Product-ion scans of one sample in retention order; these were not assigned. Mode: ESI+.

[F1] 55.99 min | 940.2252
(356.9310, 46%); (412.8530, 31%); (426.7350, 33%); (427.3751, 46%); (427.7320, 32%); (454.7601, 68%); (469.7510, 32%); (483.8190, 37%); (484.9351, 35%); (496.8360, 64%); (512.0490, 60%); (537.9930, 32%); (538.8821, 100%); (554.7921, 48%); (620.7480, 88%); (621.1830, 71%); (628.2421, 32%); (636.0020, 30%)

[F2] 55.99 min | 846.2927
(166.9491, 60%); (183.9970, 32%); (220.9371, 77%); (225.0410, 100%); (227.0550, 32%); (239.0190, 85%); (286.2411, 25%); (295.0771, 59%); (297.2550, 27%); (298.9741, 58%); (313.1281, 24%); (339.1340, 24%); (369.1331, 36%); (416.7360, 21%); (534.4790, 18%); (542.4700, 21%); (547.6500, 27%); (663.5441, 46%)

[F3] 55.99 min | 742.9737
(184.0170, 12%); (383.6890, 12%); (399.7560, 11%); (411.6510, 21%); (426.6581, 36%); (440.7450, 15%); (453.6931, 29%); (454.1530, 24%); (467.7510, 14%); (482.6570, 11%); (495.7800, 29%); (510.9270, 65%); (524.8691, 27%); (537.9150, 100%); (577.8630, 11%); (619.5031, 17%); (619.9140, 95%); (700.8120, 11%)

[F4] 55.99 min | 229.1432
(54.9681, 16%); (56.9220, 5%); (69.1001, 20%); (71.0190, 4%); (88.0840, 12%); (95.0750, 7%); (97.1020, 5%); (100.0640, 100%); (101.0560, 4%); (105.0370, 6%); (108.0430, 7%); (109.0591, 6%); (114.0360, 10%); (115.1520, 7%); (150.9550, 8%); (173.0860, 4%); (183.1230, 6%); (211.0400, 5%)

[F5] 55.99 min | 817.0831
(184.0780, 100%); (383.6711, 28%); (425.7501, 19%); (467.8110, 29%); (470.8671, 21%); (509.8900, 24%); (524.6800, 18%); (525.1250, 23%); (536.9980, 20%); (551.9870, 49%); (552.4070, 22%); (553.2060, 27%); (555.7380, 16%); (556.9390, 15%); (620.7440, 17%); (652.1321, 16%); (785.1620, 16%); (798.6110, 20%)

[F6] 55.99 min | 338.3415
(54.9741, 16%); (57.0471, 100%); (71.0680, 26%); (85.0800, 17%); (100.0510, 19%); (110.9950, 17%); (112.0641, 16%); (149.0820, 21%); (151.1671, 23%); (165.1181, 36%); (192.9110, 15%); (209.1530, 17%); (209.9880, 16%); (221.1100, 17%); (227.1751, 27%); (249.1861, 46%); (267.1910, 40%); (323.3170, 15%)

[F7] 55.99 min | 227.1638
(54.9450, 100%); (57.0321, 5%); (69.0041, 5%); (73.0080, 17%); (83.0281, 46%); (95.1240, 4%); (97.0990, 3%); (100.0680, 6%); (107.0280, 3%); (121.1510, 5%); (170.9211, 3%)

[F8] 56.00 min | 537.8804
(149.0710, 7%); (167.0790, 9%); (282.9011, 7%); (299.0490, 33%); (300.0640, 15%); (300.9370, 42%); (346.9050, 9%); (355.7750, 13%); (361.1000, 12%); (383.3011, 10%); (383.7801, 44%); (411.8190, 100%); (416.9370, 21%); (453.8791, 30%); (478.0870, 9%); (481.7921, 8%); (495.5090, 7%); (495.9450, 32%)

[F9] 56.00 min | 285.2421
(55.0101, 22%); (56.9811, 100%); (69.0221, 29%); (71.0870, 28%); (83.0730, 22%); (95.0960, 26%); (97.0060, 22%); (99.0530, 68%); (123.1230, 22%); (125.0211, 20%); (142.0870, 29%); (143.0260, 42%); (144.1291, 29%); (160.9980, 20%); (197.0861, 22%); (267.2291, 19%); (268.7780, 44%); (269.1090, 36%)

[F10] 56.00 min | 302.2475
(56.9310, 9%); (81.1080, 4%); (83.0040, 3%); (97.0090, 6%); (99.0461, 100%); (102.0480, 6%); (107.0270, 5%); (108.9921, 5%); (113.0550, 4%); (133.1051, 7%); (140.9901, 10%); (153.0600, 4%); (163.0310, 6%); (186.0421, 5%); (213.0700, 9%); (260.1631, 3%); (267.2550, 4%); (284.2690, 5%)

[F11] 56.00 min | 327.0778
(56.9801, 5%); (72.9701, 8%); (83.0201, 3%); (85.0301, 4%); (91.1001, 7%); (95.0380, 4%); (99.0170, 20%); (153.8520, 3%); (175.9650, 4%); (221.0170, 80%); (225.0410, 32%); (227.0241, 5%); (229.8690, 4%); (233.9770, 5%); (239.0381, 100%); (310.2570, 3%)

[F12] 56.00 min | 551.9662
(166.9860, 7%); (221.0790, 18%); (223.0650, 10%); (225.0460, 10%); (227.0620, 8%); (239.0341, 24%); (241.0400, 15%); (295.1100, 7%); (297.1250, 12%); (301.1120, 9%); (355.8210, 27%); (382.8630, 10%); (383.8160, 100%); (424.9260, 6%); (425.8140, 80%); (467.8150, 40%); (481.8850, 7%); (509.9380, 17%)

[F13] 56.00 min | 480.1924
(149.0180, 44%); (150.9780, 36%); (223.0370, 80%); (226.9260, 60%); (241.2231, 38%); (242.0590, 38%); (297.0550, 40%); (297.9110, 35%); (298.8650, 67%); (300.3010, 34%); (300.9440, 55%); (303.0110, 44%); (353.9130, 79%); (356.9630, 35%); (367.7320, 67%); (371.0310, 48%); (372.0031, 35%); (373.0710, 100%)

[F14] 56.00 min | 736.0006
(96.9581, 24%); (102.0871, 24%); (183.9180, 32%); (384.6720, 23%); (398.8881, 25%); (426.6750, 24%); (467.6690, 30%); (509.8671, 46%); (525.0441, 63%); (536.6461, 29%); (538.5060, 22%); (538.8110, 25%); (552.0820, 65%); (552.9791, 25%); (584.2170, 22%); (592.9490, 22%); (618.8520, 49%); (657.9070, 100%)

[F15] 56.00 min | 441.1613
(58.9930, 19%); (88.0300, 20%); (99.0410, 65%); (100.0740, 25%); (102.1240, 23%); (353.1781, 28%); (355.2391, 14%); (355.7400, 17%); (356.8870, 13%); (357.2460, 11%); (357.6701, 37%); (358.1130, 21%); (371.9380, 100%); (382.4340, 11%); (385.9011, 12%); (399.4350, 31%); (399.9030, 54%); (400.8410, 15%)

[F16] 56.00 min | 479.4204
(83.0800, 20%); (88.1110, 22%); (141.9951, 100%); (148.9720, 21%); (221.1591, 20%); (222.0640, 25%); (224.0910, 19%); (225.0370, 30%); (225.8571, 23%); (227.0390, 37%); (228.0100, 18%); (239.0471, 22%); (239.9631, 45%); (242.0800, 20%); (297.0840, 21%); (297.9360, 25%); (302.1010, 24%); (372.1790, 25%)

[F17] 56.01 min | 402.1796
(70.9920, 67%); (72.9970, 25%); (149.0561, 53%); (169.0300, 63%); (169.9761, 26%); (221.0570, 33%); (223.0360, 27%); (224.1631, 22%); (226.0730, 37%); (227.0151, 87%); (228.0740, 53%); (241.0780, 36%); (242.1681, 32%); (295.9570, 22%); (297.0851, 36%); (298.1080, 100%); (363.0580, 37%); (387.1060, 32%)

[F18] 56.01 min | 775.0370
(314.3910, 35%); (315.2780, 66%); (383.7770, 39%); (399.8110, 14%); (425.8040, 42%); (466.8890, 17%); (467.7090, 24%); (468.0760, 19%); (482.8251, 25%); (509.9780, 100%); (513.8760, 31%); (525.9230, 32%); (541.9641, 60%); (551.9401, 24%); (577.9300, 49%); (590.9050, 14%); (604.9980, 34%); (714.9301, 45%)

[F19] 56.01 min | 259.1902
(56.9891, 26%); (83.0171, 22%); (95.0210, 35%); (98.9921, 33%); (101.1281, 38%); (111.0340, 37%); (123.0710, 100%); (128.9750, 48%); (133.0320, 19%); (146.8840, 36%); (149.0490, 22%); (161.1460, 33%); (175.0450, 56%); (185.0231, 20%); (203.1660, 27%); (213.1501, 25%); (217.0550, 67%); (231.1481, 22%)

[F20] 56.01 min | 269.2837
(56.9860, 14%); (69.0301, 10%); (71.0370, 6%); (81.0130, 7%); (83.0751, 9%); (95.0640, 4%); (99.0701, 100%); (111.0340, 5%); (121.1050, 5%); (153.0150, 4%); (185.0750, 5%); (194.9760, 4%); (241.1251, 4%); (251.0791, 4%)

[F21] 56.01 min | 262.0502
(57.0090, 14%); (99.0740, 28%); (115.0890, 14%); (123.0480, 9%); (125.0200, 10%); (142.1091, 9%); (144.9930, 8%); (148.9600, 8%); (151.8121, 10%); (156.1531, 10%); (158.9241, 21%); (159.9771, 17%); (173.0630, 13%); (177.8961, 100%); (189.8271, 18%); (244.1351, 14%); (245.1471, 9%); (247.1001, 11%)

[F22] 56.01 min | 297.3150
(54.9390, 24%); (56.9351, 37%); (72.9321, 28%); (74.9940, 9%); (81.1001, 13%); (83.0891, 25%); (85.0580, 13%); (91.0500, 21%); (93.0140, 10%); (95.0220, 10%); (97.0360, 17%); (111.1200, 9%); (199.1840, 8%); (225.0850, 35%); (226.1170, 16%); (227.0750, 100%); (229.0531, 15%); (282.8720, 10%)

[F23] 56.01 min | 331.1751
(55.0010, 8%); (56.9680, 19%); (69.0610, 5%); (70.9780, 14%); (73.0451, 6%); (81.0431, 8%); (83.0060, 12%); (85.0800, 15%); (89.0011, 6%); (95.0630, 13%); (97.0461, 6%); (98.9630, 100%); (108.0740, 11%); (123.0600, 6%); (228.9980, 16%); (270.9920, 6%); (271.3401, 8%); (313.1560, 9%)

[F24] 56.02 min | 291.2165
(56.9600, 20%); (58.9900, 9%); (71.0851, 6%); (81.0550, 5%); (95.0230, 12%); (97.0300, 6%); (99.0780, 8%); (105.0010, 27%); (121.0141, 100%); (149.1601, 5%); (151.1890, 6%); (174.9910, 7%); (191.1261, 6%); (197.0540, 43%); (202.9931, 5%); (213.1460, 9%); (217.0511, 6%); (230.9230, 6%)

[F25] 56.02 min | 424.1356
(54.9171, 3%); (88.0560, 4%); (89.0260, 7%); (99.0120, 100%); (137.0311, 4%); (166.0780, 4%); (197.2280, 3%); (244.2400, 4%); (353.7721, 31%); (354.1050, 14%); (355.6681, 11%); (367.7250, 4%); (381.3240, 7%); (381.9271, 10%); (382.3270, 6%); (393.9660, 4%); (395.8161, 5%); (406.1000, 8%)

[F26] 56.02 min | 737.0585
(357.0160, 21%); (384.4700, 24%); (384.8600, 47%); (426.8040, 46%); (441.4950, 16%); (469.0030, 31%); (483.9181, 27%); (510.9190, 100%); (511.7581, 18%); (514.9310, 16%); (524.8750, 27%); (525.9691, 43%); (552.9041, 72%); (553.2040, 34%); (557.7811, 19%); (584.8920, 19%); (619.9490, 25%); (658.8250, 74%)

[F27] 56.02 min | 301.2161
(56.9130, 38%); (69.0120, 48%); (85.0550, 34%); (95.1200, 62%); (109.1340, 66%); (113.1280, 49%); (121.0840, 42%); (123.1011, 51%); (128.9000, 33%); (133.0750, 38%); (158.9731, 31%); (173.0611, 79%); (185.1231, 33%); (201.1130, 41%); (226.9950, 45%); (255.0270, 100%); (283.0990, 65%); (285.1180, 28%)

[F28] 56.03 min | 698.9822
(149.0800, 36%); (167.0621, 25%); (221.0620, 68%); (222.0181, 27%); (225.0380, 78%); (226.0141, 27%); (227.0631, 22%); (239.1140, 100%); (239.7980, 25%); (280.9880, 19%); (295.1700, 63%); (296.1350, 35%); (299.0700, 32%); (300.0050, 33%); (369.1450, 26%); (370.2360, 40%); (529.9630, 24%); (556.9460, 31%)

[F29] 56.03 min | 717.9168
(386.7981, 62%); (428.7760, 48%); (429.0811, 25%); (443.7131, 15%); (453.9960, 15%); (470.8190, 61%); (485.8521, 21%); (495.7450, 18%); (510.8971, 26%); (511.6770, 15%); (512.9230, 100%); (516.8511, 25%); (523.7350, 39%); (544.8860, 23%); (565.9380, 37%); (580.9020, 25%); (607.7520, 18%); (608.0770, 26%)

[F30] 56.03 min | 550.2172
(221.0850, 7%); (223.1340, 4%); (239.0800, 6%); (240.0701, 5%); (241.0410, 5%); (356.7050, 35%); (372.0890, 4%); (383.7630, 5%); (384.7370, 100%); (426.7750, 63%); (468.8580, 40%); (510.9360, 16%)

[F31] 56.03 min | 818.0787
(184.1810, 26%); (356.6660, 21%); (358.7770, 20%); (426.8420, 26%); (429.0780, 13%); (441.7171, 14%); (468.7000, 30%); (483.7760, 15%); (495.7401, 20%); (500.0421, 17%); (511.0790, 22%); (525.9810, 30%); (526.6700, 23%); (526.9970, 14%); (552.8760, 100%); (584.6691, 15%); (758.2070, 15%); (783.0031, 15%)

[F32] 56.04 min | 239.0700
(44.9201, 28%); (54.9560, 10%); (56.9271, 26%); (58.9421, 10%); (69.0431, 8%); (73.0681, 45%); (80.9930, 8%); (89.0630, 19%); (91.0211, 47%); (95.0520, 17%); (105.0100, 21%); (109.0310, 8%); (133.1140, 17%); (137.0770, 11%); (163.0070, 11%); (193.1280, 11%); (211.0600, 9%); (221.0871, 100%)

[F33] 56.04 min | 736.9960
(397.0570, 21%); (401.0710, 19%); (426.9440, 16%); (428.0260, 18%); (468.7610, 18%); (469.7740, 49%); (484.7881, 68%); (510.8611, 23%); (511.8860, 29%); (516.0881, 16%); (519.9560, 16%); (526.1981, 29%); (527.0510, 31%); (527.5941, 39%); (553.9710, 100%); (554.9921, 18%); (621.0610, 35%); (659.8481, 47%)

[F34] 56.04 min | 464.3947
(73.0800, 6%); (74.1040, 4%); (91.0390, 17%); (148.9081, 8%); (150.8070, 4%); (166.9450, 10%); (171.0360, 12%); (199.1280, 5%); (225.0750, 5%); (342.9360, 14%); (344.8690, 4%); (358.7200, 11%); (359.1260, 22%); (359.9410, 21%); (360.3570, 7%); (361.0100, 100%); (431.0811, 45%); (447.0840, 7%)

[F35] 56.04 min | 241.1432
(54.9900, 48%); (56.9070, 80%); (69.0990, 92%); (71.0291, 58%); (72.9370, 40%); (83.1150, 89%); (85.0971, 41%); (97.1080, 55%); (104.9190, 39%); (108.9681, 60%); (111.0450, 39%); (121.0150, 32%); (125.0461, 53%); (158.9530, 26%); (185.1550, 55%); (195.0281, 32%); (213.0761, 49%); (222.9780, 100%)

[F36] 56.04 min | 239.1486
(55.0151, 24%); (56.9311, 34%); (58.9650, 24%); (68.9251, 20%); (81.1140, 26%); (83.1130, 12%); (95.0650, 22%); (97.0660, 17%); (109.1250, 17%); (119.1240, 15%); (121.0190, 17%); (123.0911, 15%); (149.0930, 13%); (177.1450, 12%); (209.0681, 18%); (218.9881, 19%); (220.0481, 14%); (237.0540, 100%)

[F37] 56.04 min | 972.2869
(218.0861, 23%); (357.1390, 41%); (384.7610, 100%); (426.6520, 48%); (468.6871, 56%); (510.9250, 56%); (514.7831, 34%); (578.4860, 30%); (601.4550, 36%); (613.9140, 48%); (621.1470, 24%); (657.8450, 23%); (738.2800, 30%); (750.1950, 25%); (804.3130, 33%); (871.9350, 22%); (904.4660, 24%); (940.3450, 41%)

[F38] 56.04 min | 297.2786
(54.9761, 27%); (56.9601, 22%); (69.0580, 10%); (70.9851, 6%); (73.0431, 23%); (74.9360, 5%); (81.0620, 15%); (83.0250, 9%); (90.9940, 23%); (97.0930, 10%); (111.1130, 7%); (121.1230, 6%); (225.0370, 31%); (226.1400, 14%); (227.0670, 100%); (229.0700, 11%); (280.9861, 10%); (283.0690, 11%)

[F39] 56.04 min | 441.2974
(95.0991, 4%); (99.0451, 100%); (158.9930, 4%); (352.1130, 37%)

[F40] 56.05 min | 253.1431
(56.9490, 85%); (69.0780, 35%); (71.0401, 18%); (80.9960, 32%); (85.0700, 28%); (95.1140, 33%); (97.0951, 25%); (98.9380, 100%); (109.0360, 26%); (123.0260, 28%); (137.0040, 20%); (141.1060, 56%); (150.9950, 21%); (179.0560, 34%); (197.1520, 72%); (217.0811, 17%); (225.1830, 18%); (235.0910, 22%)

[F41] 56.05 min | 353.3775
(54.9420, 17%); (56.9670, 58%); (70.9880, 17%); (83.0800, 22%); (85.0841, 14%); (95.0581, 10%); (97.0321, 12%); (99.0731, 100%); (99.9270, 44%); (101.1120, 17%); (121.1421, 13%); (123.0260, 10%); (125.0671, 13%); (147.0641, 10%); (165.1751, 11%); (205.0470, 10%); (237.1871, 9%); (293.2341, 15%)

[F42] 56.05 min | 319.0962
(54.9761, 15%); (56.9630, 9%); (89.0401, 7%); (98.9191, 100%); (109.1391, 7%); (113.1540, 16%); (120.9921, 57%); (123.1211, 8%); (147.0631, 10%); (162.9550, 8%); (202.9440, 7%); (225.0180, 29%); (233.1771, 9%); (241.0970, 13%); (247.0480, 9%); (259.1280, 18%); (290.7621, 10%); (301.2180, 16%)

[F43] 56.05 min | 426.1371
(71.0630, 6%); (101.1161, 16%); (184.0370, 6%); (228.9451, 100%); (231.1450, 5%); (271.0360, 81%); (289.0130, 10%); (349.0251, 22%); (354.7860, 10%); (356.0360, 71%); (356.7271, 6%); (357.7260, 11%); (369.7921, 12%); (372.8181, 6%); (383.7620, 60%); (397.7320, 12%); (398.0831, 5%); (408.2840, 6%)

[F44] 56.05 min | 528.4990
(85.0561, 11%); (102.1101, 100%); (104.1111, 6%); (184.0000, 4%); (402.8160, 3%)

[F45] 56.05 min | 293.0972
(56.9980, 8%); (58.9790, 9%); (68.9471, 7%); (70.9060, 5%); (101.0910, 71%); (107.1030, 5%); (121.0190, 5%); (123.1030, 100%); (137.1460, 6%); (149.0420, 20%); (159.0090, 5%); (163.0220, 7%); (177.0791, 6%); (193.1170, 5%); (197.1570, 7%); (251.0990, 7%); (275.2010, 6%); (278.7730, 6%)

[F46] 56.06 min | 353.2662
(57.0070, 100%); (69.0110, 44%); (71.0950, 21%); (83.0190, 34%); (85.0411, 28%); (95.1100, 19%); (97.0140, 30%); (98.9950, 79%); (99.9920, 43%); (109.1040, 17%); (111.0840, 40%); (190.9480, 17%); (230.1820, 16%); (232.9930, 25%); (249.0280, 16%); (265.1870, 23%); (293.2230, 16%); (335.1960, 32%)

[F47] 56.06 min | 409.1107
(168.2010, 3%); (210.9780, 6%); (229.0690, 100%); (231.0201, 5%); (246.9020, 4%); (270.9651, 79%); (348.9550, 7%); (352.9970, 5%); (354.8620, 4%)

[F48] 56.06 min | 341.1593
(54.9211, 16%); (56.9661, 22%); (71.0841, 9%); (73.0131, 100%); (81.0300, 8%); (83.0760, 6%); (91.0080, 74%); (93.1180, 3%); (95.0721, 6%); (97.1270, 6%); (99.0171, 100%); (109.0711, 6%); (123.0801, 4%); (164.9931, 4%); (193.0840, 3%); (281.1441, 4%); (323.2230, 4%); (325.0280, 39%)

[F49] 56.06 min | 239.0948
(56.9830, 30%); (69.0300, 17%); (72.9830, 26%); (81.0891, 14%); (83.1141, 19%); (84.9410, 20%); (89.0660, 18%); (91.1141, 33%); (92.1020, 24%); (96.9070, 15%); (114.0050, 15%); (141.9880, 23%); (158.0160, 18%); (184.0451, 46%); (195.1880, 14%); (212.1141, 22%); (222.0210, 100%); (223.2160, 15%)

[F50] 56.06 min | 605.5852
(67.0290, 20%); (69.0261, 16%); (83.1080, 26%); (96.9150, 8%); (109.1260, 18%); (123.0580, 14%); (225.2381, 9%); (265.0871, 14%); (299.2910, 100%); (299.7880, 10%); (346.3160, 60%); (415.7810, 17%); (430.7281, 8%); (457.7061, 14%); (472.8751, 18%); (541.9750, 9%); (570.5731, 84%); (571.0721, 9%)

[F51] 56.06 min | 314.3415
(54.9271, 97%); (79.0111, 5%); (81.0281, 52%); (92.0891, 19%); (99.0301, 14%); (149.0700, 14%); (149.9760, 9%); (153.0961, 4%); (225.1230, 100%)

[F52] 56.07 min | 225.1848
(54.9580, 100%); (79.0571, 14%); (81.0711, 35%); (105.0220, 12%)

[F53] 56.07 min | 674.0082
(354.8450, 15%); (355.8021, 14%); (381.7810, 68%); (410.8640, 14%); (423.7560, 45%); (424.1510, 18%); (425.9550, 14%); (438.8350, 27%); (452.7470, 17%); (465.7690, 96%); (466.2010, 27%); (467.0091, 15%); (480.1570, 20%); (480.9141, 15%); (507.9280, 71%); (508.4960, 15%); (523.1241, 34%); (549.9880, 100%)

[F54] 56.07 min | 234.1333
(54.9100, 11%); (57.0370, 6%); (84.9990, 5%); (88.9761, 8%); (100.9720, 7%); (111.0910, 45%); (113.9060, 6%); (147.0860, 40%); (154.9260, 51%); (173.0520, 68%); (174.0030, 8%); (177.2070, 6%); (177.7911, 7%); (178.2051, 7%); (198.9531, 15%); (205.8591, 9%); (206.2520, 12%); (217.1130, 100%)

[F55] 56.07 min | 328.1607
(71.0841, 8%); (72.9600, 5%); (83.0390, 5%); (98.9270, 29%); (100.0381, 5%); (133.1091, 6%); (154.0100, 5%); (168.9281, 7%); (214.9590, 6%); (221.0400, 80%); (225.0231, 20%); (225.8500, 5%); (230.0830, 4%); (234.1011, 11%); (238.9861, 100%); (243.9480, 23%); (252.2290, 7%); (286.1301, 8%)

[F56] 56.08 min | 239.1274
(57.0350, 24%); (72.9911, 45%); (81.0010, 11%); (89.0510, 29%); (90.9851, 56%); (95.0430, 6%); (104.9600, 20%); (111.0520, 6%); (123.1571, 11%); (133.0400, 12%); (137.0700, 7%); (155.0291, 6%); (161.0530, 10%); (163.0170, 8%); (165.0200, 6%); (183.0760, 12%); (211.1581, 10%); (221.1060, 100%)

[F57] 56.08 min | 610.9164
(238.9871, 19%); (240.0531, 14%); (268.7810, 10%); (284.9890, 23%); (299.1271, 19%); (299.7100, 12%); (300.1320, 12%); (355.0620, 100%); (356.0521, 95%); (384.7380, 20%); (401.8631, 9%); (415.8481, 16%); (460.5571, 8%); (468.8580, 10%); (489.9550, 12%); (495.6671, 9%); (510.8470, 17%); (514.9540, 13%)

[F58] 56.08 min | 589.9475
(356.9920, 25%); (357.7800, 100%); (371.4191, 22%); (371.9071, 39%); (372.7740, 78%); (373.8490, 26%); (399.8510, 97%); (440.7040, 27%); (441.6941, 65%); (442.1630, 18%); (456.9610, 20%); (477.7030, 20%); (483.7810, 37%); (505.9690, 30%); (519.9360, 56%); (547.6851, 43%); (548.1251, 23%); (562.0250, 68%)

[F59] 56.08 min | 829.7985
(94.9330, 3%); (146.9201, 8%); (183.9790, 15%); (272.3371, 5%); (523.5161, 24%); (551.5060, 8%); (570.6480, 100%); (646.5020, 14%); (811.6501, 4%)

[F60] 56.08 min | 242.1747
(54.9300, 46%); (57.0850, 100%); (69.9700, 45%); (80.9910, 27%); (88.0641, 79%); (95.0430, 35%); (111.0230, 39%); (136.0840, 28%); (140.0370, 80%); (142.0491, 65%); (157.0690, 31%); (186.0890, 44%); (187.9750, 50%); (195.8820, 25%); (199.8460, 30%); (200.1911, 53%); (214.1720, 42%); (224.1011, 91%)

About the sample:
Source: Homo sapiens
Acquired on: Orbitrap Eclipse
This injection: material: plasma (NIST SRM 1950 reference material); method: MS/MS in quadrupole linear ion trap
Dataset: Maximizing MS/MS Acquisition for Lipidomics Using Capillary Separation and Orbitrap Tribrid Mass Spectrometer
